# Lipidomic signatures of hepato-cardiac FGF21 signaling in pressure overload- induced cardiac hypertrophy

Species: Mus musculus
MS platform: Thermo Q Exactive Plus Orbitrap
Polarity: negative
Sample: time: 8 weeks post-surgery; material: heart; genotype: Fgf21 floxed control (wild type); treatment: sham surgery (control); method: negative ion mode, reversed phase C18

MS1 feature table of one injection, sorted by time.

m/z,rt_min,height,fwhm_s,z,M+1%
397.0312,4.88,6.4e4,39,-,-
815.5618,4.88,6.3e4,4,-,-
161.8844,4.89,4.6e5,75,-,-
198.9410,4.89,3.9e5,118,-,-
549.4320,4.89,1.0e5,3,-,-
763.6045,4.89,8.9e4,16,-,-
465.0179,4.89,8.9e4,10,-,-
365.0246,4.89,8.7e4,57,-,-
369.0361,4.89,8.6e4,10,-,-
547.0215,4.89,7.4e4,50,-,-
742.6326,4.89,6.6e4,15,-,-
176.9970,4.89,6.6e4,22,-,-
163.9123,4.89,6.5e4,15,-,-
154.9729,4.91,1.6e5,7,-,-
736.4937,4.91,1.3e5,6,-,-
333.0184,4.91,8.9e4,14,-,-
232.9295,4.91,7.1e4,29,-,-
332.9984,4.91,6.9e4,22,-,-
533.0426,4.91,6.3e4,56,-,-
297.0169,4.91,6.1e4,5,-,-
192.9279,4.91,6.1e4,19,-,-
201.9400,4.92,4.9e5,34,-,-
1023.4912,4.92,3.8e5,12,1,53
988.5385,4.92,3.5e5,11,1,88
864.5326,4.92,3.0e5,10,1,52
206.9417,4.92,2.8e5,58,-,-
746.6146,4.92,2.4e5,9,-,-
178.8872,4.92,2.0e5,12,-,-
180.9724,4.92,1.7e5,9,-,-
437.0233,4.92,1.1e5,14,-,-
186.9978,4.92,1.1e5,97,-,-
351.0090,4.92,1.0e5,7,-,-
273.0168,4.92,8.7e4,34,-,-
565.0488,4.92,8.7e4,25,-,-
164.9957,4.92,7.7e4,19,-,-
380.9996,4.92,7.5e4,12,-,-
307.0023,4.92,7.0e4,33,-,-
417.0174,4.92,6.9e4,20,-,-
828.5192,4.93,3.8e5,6,1,52
203.9401,4.93,3.0e5,17,-,-
200.9392,4.93,2.8e5,23,-,-
479.3743,4.93,1.7e5,4,-,-
236.9299,4.93,1.6e5,28,-,-
726.6456,4.93,1.2e5,11,-,-
233.9303,4.93,1.0e5,57,-,-
230.9312,4.93,9.7e4,60,-,-
385.0113,4.93,8.4e4,17,-,-
238.9320,4.93,8.4e4,9,-,-
611.0344,4.93,7.5e4,50,-,-
212.9972,4.93,7.4e4,17,-,-
177.8879,4.93,7.3e4,23,-,-
529.0306,4.93,7.2e4,19,-,-
399.0101,4.93,6.8e4,22,-,-
515.0148,4.93,6.7e4,41,-,-
182.9864,4.93,6.6e4,89,-,-
253.1194,4.93,6.3e4,21,-,-
453.0182,4.93,6.3e4,25,-,-
336.9930,4.93,6.2e4,14,-,-
503.0154,4.93,6.1e4,23,-,-
891.5511,4.96,3.0e5,11,1,69
850.4280,4.96,2.6e5,5,1,63
942.5485,4.96,1.7e5,10,1,58
415.0215,4.96,1.0e5,69,-,-
229.0089,4.96,1.0e5,36,-,-
474.2864,4.96,7.9e4,13,-,-
174.8869,4.96,7.8e4,12,-,-
701.5843,4.96,7.6e4,12,-,-
521.0438,4.96,6.4e4,9,-,-
449.0069,4.96,6.3e4,6,-,-
239.0142,4.96,6.1e4,26,-,-
1022.4922,4.97,2.5e5,13,-,-
790.5036,4.97,1.9e5,9,1,60
355.0203,4.97,1.7e5,48,-,-
561.0372,4.97,1.2e5,24,-,-
403.0213,4.97,9.2e4,9,-,-
257.0050,4.97,9.2e4,13,-,-
279.0063,4.97,8.9e4,10,-,-
487.0207,4.97,8.3e4,45,-,-
471.3993,4.97,8.2e4,10,-,-
605.0436,4.97,7.7e4,20,-,-
230.9878,4.97,7.3e4,7,-,-
661.0316,4.97,7.3e4,18,-,-
593.0436,4.97,7.2e4,56,-,-
815.5217,4.97,7.1e4,8,-,-
231.0047,4.97,7.0e4,29,-,-
183.0066,4.97,6.1e4,13,-,-
192.9885,4.98,9.9e4,89,-,-
543.0466,4.98,8.4e4,15,-,-
579.3697,4.98,8.3e4,4,-,-
245.0041,4.98,8.2e4,22,-,-
235.9305,4.98,6.9e4,19,-,-
291.0074,5.00,1.3e5,64,-,-
259.0010,5.00,1.1e5,41,-,-
447.0278,5.00,9.5e4,34,-,-
251.1400,5.00,9.4e4,13,-,-
909.4219,5.00,9.3e4,5,-,-
1025.4938,5.00,9.1e4,14,-,-
551.0334,5.00,8.5e4,60,-,-
541.0310,5.00,7.0e4,43,-,-
235.1085,5.00,6.7e4,23,-,-
413.0058,5.00,6.3e4,6,-,-
222.9994,5.01,8.5e4,64,-,-
319.0024,5.02,6.5e4,54,-,-
429.0370,5.02,6.5e4,57,-,-
762.6010,5.03,1.9e5,47,-,-
207.0042,5.03,6.3e4,38,-,-
774.5300,5.04,4.9e5,8,1,44
341.0042,5.04,9.5e4,69,-,-
339.0087,5.04,8.8e4,11,-,-
219.0044,5.04,7.7e4,35,-,-
159.0552,5.04,7.4e4,73,-,-
172.0968,5.06,4.0e5,62,-,-
373.0110,5.06,9.7e4,25,-,-
279.1715,5.06,9.4e4,15,-,-
359.8462,5.06,8.4e4,9,-,-
909.5509,5.06,6.9e4,6,-,-
806.5354,5.07,1.1e5,11,-,-
389.0061,5.08,6.1e4,37,-,-
619.0214,5.08,6.1e4,18,-,-
183.9162,5.09,1.1e5,9,-,-
199.8502,5.12,3.4e5,10,-,-
244.8971,5.12,2.7e5,7,-,-
243.9058,5.12,1.3e5,10,-,-
198.9035,5.12,1.2e5,7,-,-
216.8532,5.12,1.1e5,10,-,-
341.8579,5.12,1.0e5,14,-,-
816.5199,5.12,1.0e5,10,1,56
405.0174,5.12,8.5e4,78,-,-
227.9066,5.12,6.7e4,9,-,-
245.8947,5.13,3.3e5,7,-,-
226.9087,5.13,9.4e4,9,-,-
719.4880,5.13,8.3e4,11,-,-
200.8504,5.13,8.2e4,9,-,-
228.9053,5.13,7.4e4,11,-,-
182.9183,5.13,7.2e4,9,-,-
467.0339,5.13,6.3e4,9,-,-
215.8453,5.13,6.1e4,8,-,-
258.9008,5.15,1.5e5,15,-,-
342.8556,5.15,1.1e5,14,-,-
950.5236,5.15,6.3e4,5,-,-
853.5361,5.17,9.1e4,5,-,-
419.0334,5.17,8.3e4,17,-,-
950.5931,5.17,7.9e4,5,-,-
878.5927,5.17,7.8e4,7,-,-
985.4764,5.17,6.9e4,4,-,-
621.0382,5.17,6.9e4,10,-,-
765.5774,5.18,1.8e5,7,1,47
776.5247,5.18,6.5e4,4,-,-
924.5776,5.20,3.1e5,5,1,46
178.8571,5.20,1.4e5,10,-,-
927.5967,5.20,7.5e4,3,-,-
369.3380,5.20,6.9e4,15,-,-
158.0811,5.22,4.2e5,114,-,-
336.8563,5.22,2.6e5,15,-,-
242.8233,5.22,1.9e5,14,-,-
330.8577,5.22,1.9e5,11,-,-
815.5624,5.22,8.6e4,16,-,-
176.8573,5.22,8.4e4,6,-,-
371.0152,5.22,8.2e4,183,-,-
154.9913,5.22,7.1e4,52,-,-
247.8238,5.22,6.7e4,11,-,-
643.0408,5.22,6.6e4,70,-,-
769.5034,5.23,3.7e5,6,1,53
248.8257,5.23,2.1e5,13,-,-
207.8777,5.23,1.7e5,7,-,-
832.5508,5.23,1.5e5,8,-,-
204.8781,5.23,1.3e5,7,-,-
777.4729,5.23,1.2e5,5,-,-
208.8484,5.23,1.2e5,8,-,-
201.8791,5.23,1.1e5,8,-,-
161.9124,5.23,1.0e5,9,-,-
205.8770,5.23,9.9e4,9,-,-
764.5238,5.23,9.6e4,8,-,-
639.0287,5.23,7.9e4,15,-,-
293.1787,5.23,7.8e4,23,-,-
230.9880,5.23,7.8e4,11,-,-
218.1293,5.23,6.7e4,16,-,-
635.0537,5.23,6.6e4,6,-,-
274.9958,5.23,6.4e4,31,-,-
209.8798,5.23,6.2e4,11,-,-
177.8588,5.25,4.1e5,7,-,-
212.8486,5.25,3.0e5,8,-,-
920.4401,5.25,2.3e5,6,1,59
209.8490,5.25,2.0e5,7,-,-
206.8500,5.25,1.9e5,8,-,-
211.8493,5.25,1.4e5,8,-,-
179.8559,5.25,1.2e5,7,-,-
150.8883,5.25,1.0e5,16,-,-
262.9950,5.25,8.3e4,31,-,-
998.3957,5.25,7.7e4,6,-,-
756.4976,5.25,7.6e4,4,-,-
607.0226,5.25,6.4e4,21,-,-
174.8598,5.27,3.9e5,7,-,-
934.4401,5.27,2.5e5,9,-,-
725.6418,5.27,2.2e5,11,-,-
211.8462,5.27,1.1e5,6,-,-
433.0120,5.27,8.6e4,31,-,-
579.0278,5.27,8.0e4,8,-,-
377.0246,5.27,7.9e4,6,-,-
587.0353,5.27,7.1e4,15,-,-
299.0155,5.27,6.9e4,15,-,-
203.8774,5.27,6.6e4,12,-,-
495.0289,5.27,6.5e4,32,-,-
307.0022,5.27,6.4e4,17,-,-
591.0476,5.27,6.4e4,27,-,-
298.9961,5.27,6.3e4,6,-,-
509.0242,5.27,6.2e4,27,-,-
958.3901,5.28,4.9e5,5,1,53
182.8605,5.28,2.2e5,8,-,-
884.4399,5.28,2.1e5,5,1,60
210.8478,5.28,2.1e5,6,-,-
902.4284,5.28,2.1e5,5,1,46
214.8507,5.28,2.0e5,6,-,-
647.4112,5.28,1.8e5,4,-,-
182.8555,5.28,1.7e5,7,-,-
176.8583,5.28,1.7e5,6,-,-
179.8590,5.28,1.7e5,8,-,-
180.8548,5.28,1.2e5,8,-,-
413.0259,5.28,1.1e5,10,-,-
214.8457,5.28,1.1e5,6,-,-
184.8576,5.28,1.1e5,5,-,-
152.9956,5.28,8.5e4,21,-,-
559.0214,5.28,7.8e4,14,-,-
367.0037,5.28,7.6e4,11,-,-
559.0412,5.28,7.1e4,20,-,-
513.0187,5.28,7.0e4,17,-,-
399.0269,5.28,6.5e4,40,-,-
285.0005,5.28,6.4e4,6,-,-
745.6111,5.30,4.9e5,9,1,58
178.8577,5.30,3.3e5,7,-,-
854.4957,5.30,2.1e5,8,1,46
473.2828,5.30,2.0e5,14,-,-
808.5512,5.30,1.3e5,16,1,70
795.5188,5.30,1.2e5,7,1,74
709.6473,5.30,1.1e5,11,1,35
445.0319,5.30,9.5e4,20,-,-
283.0012,5.30,9.4e4,47,-,-
707.0539,5.30,9.3e4,15,-,-
827.5553,5.30,9.3e4,6,-,-
641.0452,5.30,8.3e4,10,-,-
946.4552,5.30,7.5e4,7,1,59
569.0241,5.30,6.8e4,44,-,-
601.0311,5.30,6.3e4,15,-,-
573.0199,5.30,6.2e4,12,-,-
883.5348,5.31,2.4e5,6,-,-
527.0350,5.31,8.5e4,15,-,-
300.9919,5.31,6.4e4,43,-,-
545.0256,5.31,6.3e4,28,-,-
220.9837,5.31,6.3e4,49,-,-
231.0046,5.31,6.2e4,9,-,-
212.9972,5.32,1.0e5,8,-,-
964.5390,5.32,7.8e4,8,-,-
471.3993,5.32,7.7e4,19,-,-
381.0192,5.32,7.1e4,7,-,-
840.5322,5.32,6.5e4,10,1,84
221.1290,5.33,1.5e5,37,-,-
867.5512,5.33,8.3e4,11,-,-
744.4983,5.35,9.2e4,5,-,-
999.4911,5.35,8.7e4,7,-,-
497.0246,5.36,8.6e4,70,-,-
173.0808,5.36,7.1e4,70,-,-
161.8844,5.38,4.0e5,11,-,-
859.5357,5.38,1.2e5,8,1,43
845.5990,5.39,8.7e4,26,-,-
383.0156,5.39,8.5e4,47,-,-
815.5624,5.39,6.3e4,15,-,-
763.5615,5.40,4.8e5,7,1,43
486.4169,5.40,8.1e4,5,-,-
235.1449,5.40,6.2e4,83,-,-
778.5697,5.42,2.8e5,5,1,40
834.5667,5.42,2.3e5,15,1,47
258.9008,5.42,2.1e5,9,-,-
848.5450,5.42,1.2e5,6,1,78
732.5639,5.42,1.1e5,5,-,-
304.8660,5.42,9.2e4,6,-,-
795.5598,5.42,7.8e4,4,-,-
247.8238,5.42,7.2e4,8,-,-
202.8564,5.42,6.2e4,9,-,-
859.5884,5.44,4.8e5,48,1,59
199.8502,5.44,4.5e5,8,-,-
338.8580,5.44,1.6e5,7,-,-
892.5475,5.44,1.2e5,4,-,-
332.8559,5.44,1.1e5,10,-,-
890.5931,5.44,7.8e4,5,1,62
197.8513,5.44,7.3e4,5,-,-
212.9972,5.44,6.7e4,5,-,-
843.5933,5.45,3.9e5,40,-,-
244.8970,5.45,3.6e5,7,-,-
334.8557,5.45,2.2e5,8,-,-
198.9034,5.45,1.6e5,6,-,-
845.4285,5.45,1.3e5,6,-,-
839.6195,5.45,1.3e5,31,-,-
217.8776,5.45,1.1e5,6,-,-
274.8961,5.45,6.5e4,5,-,-
790.5401,5.47,2.0e5,7,1,54
193.9258,5.47,1.1e5,29,-,-
226.9087,5.47,7.5e4,24,-,-
219.0044,5.47,6.6e4,30,-,-
583.4587,5.48,8.9e4,5,-,-
162.9977,5.48,8.1e4,19,-,-
209.0034,5.48,6.5e4,27,-,-
583.0398,5.49,6.4e4,22,-,-
156.0654,5.50,8.2e4,58,-,-
766.5400,5.52,1.4e5,7,1,54
974.4923,5.52,1.0e5,9,-,-
326.1882,5.53,2.2e5,22,-,-
843.5523,5.53,1.4e5,9,1,55
940.5386,5.53,1.2e5,9,1,68
323.0137,5.53,1.0e5,43,-,-
212.9972,5.53,8.3e4,4,-,-
339.0085,5.53,8.1e4,32,-,-
742.6328,5.53,7.8e4,11,-,-
397.0310,5.53,6.3e4,19,-,-
871.5353,5.54,3.8e5,7,1,50
894.5498,5.54,8.4e4,8,-,-
975.4910,5.55,1.6e5,9,1,53
836.5245,5.55,1.2e5,6,1,63
162.8872,5.55,1.2e5,14,-,-
219.1133,5.55,1.1e5,85,-,-
816.5339,5.55,8.0e4,11,-,-
712.4929,5.57,1.7e5,8,1,45
796.5144,5.57,1.1e5,8,1,48
888.5775,5.57,7.8e4,7,-,-
885.5510,5.58,6.3e4,6,-,-
180.9883,5.59,8.7e4,51,-,-
164.8943,5.60,3.7e5,37,-,-
216.8531,5.60,1.7e5,13,-,-
198.8636,5.60,1.6e5,12,-,-
311.1638,5.60,1.3e5,36,-,-
866.5350,5.60,1.1e5,7,-,-
202.8564,5.60,9.8e4,13,-,-
205.8770,5.60,9.4e4,12,-,-
808.5147,5.60,7.6e4,12,-,-
212.9972,5.60,7.4e4,9,-,-
228.9052,5.60,7.4e4,26,-,-
823.6251,5.60,7.1e4,30,-,-
182.9183,5.60,6.2e4,24,-,-
212.9101,5.62,1.3e5,25,-,-
501.0365,5.62,7.9e4,29,-,-
195.8543,5.62,6.1e4,12,-,-
832.5510,5.63,1.6e5,9,1,46
334.8556,5.64,2.8e5,13,-,-
332.8560,5.64,1.8e5,12,-,-
911.4383,5.64,7.4e4,5,-,-
259.9010,5.64,6.8e4,12,-,-
230.9875,5.64,6.3e4,20,-,-
336.8563,5.66,4.3e5,12,-,-
243.9057,5.66,1.9e5,13,-,-
179.8591,5.66,8.9e4,11,-,-
784.5509,5.66,8.0e4,10,-,-
243.9529,5.66,7.9e4,15,-,-
961.4544,5.66,7.6e4,8,-,-
197.8513,5.66,6.7e4,12,-,-
301.8664,5.66,6.4e4,9,-,-
238.9320,5.66,6.3e4,29,-,-
248.8257,5.68,3.1e5,12,-,-
258.9008,5.68,2.5e5,12,-,-
207.8777,5.68,1.3e5,12,-,-
304.8660,5.68,1.1e5,10,-,-
302.8653,5.68,7.2e4,13,-,-
787.5394,5.68,6.5e4,5,-,-
215.8453,5.68,6.4e4,23,-,-
376.8364,5.68,6.1e4,10,-,-
926.5934,5.69,3.9e5,7,1,55
201.8582,5.69,3.8e5,13,-,-
333.8567,5.69,3.0e5,12,-,-
335.8568,5.69,1.8e5,12,-,-
217.8776,5.69,1.2e5,10,-,-
240.9112,5.69,9.4e4,12,-,-
247.8238,5.69,8.8e4,12,-,-
171.8842,5.69,8.0e4,11,-,-
198.9034,5.71,2.5e5,10,-,-
330.8576,5.71,2.4e5,12,-,-
338.8581,5.71,1.7e5,11,-,-
227.9066,5.71,1.3e5,12,-,-
184.8630,5.71,6.9e4,12,-,-
176.8582,5.71,6.3e4,15,-,-
369.0362,5.71,6.2e4,43,-,-
150.8883,5.71,6.2e4,12,-,-
245.8946,5.72,4.0e5,13,-,-
242.8233,5.72,3.1e5,12,-,-
183.9162,5.72,1.6e5,13,-,-
202.9929,5.72,8.5e4,18,-,-
359.8462,5.72,7.6e4,24,-,-
197.8557,5.72,6.8e4,10,-,-
347.0140,5.72,6.1e4,18,-,-
844.5963,5.74,2.4e5,31,-,-
822.5306,5.74,2.3e5,11,-,-
325.1807,5.74,1.2e5,15,-,-
268.9857,5.74,6.3e4,77,-,-
274.8961,5.74,6.2e4,10,-,-
233.0039,5.75,8.7e4,76,-,-
773.5316,5.75,8.1e4,18,-,-
212.9968,5.75,6.8e4,4,-,-
838.5616,5.76,4.6e5,9,1,45
158.0810,5.76,4.4e5,19,-,-
820.5509,5.76,4.1e5,5,1,53
902.5931,5.76,2.3e5,8,1,50
866.5928,5.76,1.7e5,6,1,58
342.8556,5.76,1.3e5,28,-,-
